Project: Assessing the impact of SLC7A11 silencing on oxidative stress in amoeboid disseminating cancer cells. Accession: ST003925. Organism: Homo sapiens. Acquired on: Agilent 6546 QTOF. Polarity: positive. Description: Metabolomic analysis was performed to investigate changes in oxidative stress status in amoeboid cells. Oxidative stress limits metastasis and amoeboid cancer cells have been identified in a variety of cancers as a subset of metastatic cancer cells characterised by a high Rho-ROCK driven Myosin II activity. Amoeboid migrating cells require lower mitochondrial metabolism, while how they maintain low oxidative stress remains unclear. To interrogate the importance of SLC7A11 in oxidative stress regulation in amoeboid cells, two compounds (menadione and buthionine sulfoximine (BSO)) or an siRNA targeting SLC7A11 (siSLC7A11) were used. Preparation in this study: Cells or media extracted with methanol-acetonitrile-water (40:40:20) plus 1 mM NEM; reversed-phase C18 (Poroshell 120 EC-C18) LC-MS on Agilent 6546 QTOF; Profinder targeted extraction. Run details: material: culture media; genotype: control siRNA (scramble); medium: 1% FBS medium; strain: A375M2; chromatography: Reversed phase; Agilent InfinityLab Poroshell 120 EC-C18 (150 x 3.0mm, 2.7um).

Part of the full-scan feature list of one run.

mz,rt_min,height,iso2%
540.986,9.96,5.6e3,-
366.960,9.97,3.2e4,-
321.060,9.97,3.1e4,-
125.026,9.97,2.7e4,-
513.104,9.97,2.7e4,15
388.941,9.97,1.6e4,-
242.915,9.97,1.4e4,-
126.935,9.97,1.4e4,-
210.042,9.97,9.7e3,-
456.824,9.97,9.3e3,-
396.885,9.97,7.8e3,-
467.087,9.97,6.3e3,-
534.968,9.97,5.5e3,-
473.103,9.99,1.6e4,-
157.016,9.99,1.4e4,-
114.127,9.99,1.1e4,-
169.016,9.99,1.0e4,-
327.077,9.99,7.2e3,-
397.168,9.99,6.6e3,-
109.049,9.99,6.4e3,-
350.982,9.99,6.2e3,-
382.925,10.01,2.0e4,-
519.156,10.01,6.5e3,-
385.241,10.02,3.3e4,-
322.173,10.02,2.7e4,-
114.036,10.02,2.6e4,-
130.085,10.02,2.5e4,-
147.112,10.02,2.5e4,-
509.214,10.02,1.6e4,-
217.062,10.02,1.4e4,-
204.132,10.02,1.3e4,-
203.080,10.02,1.3e4,-
443.112,10.02,9.0e3,-
220.041,10.02,8.3e3,-
695.116,10.02,7.7e3,-
360.120,10.02,7.2e3,-
189.068,10.02,7.1e3,-
176.070,10.02,6.6e3,-
284.108,10.02,5.7e3,-
301.116,10.02,5.5e3,-
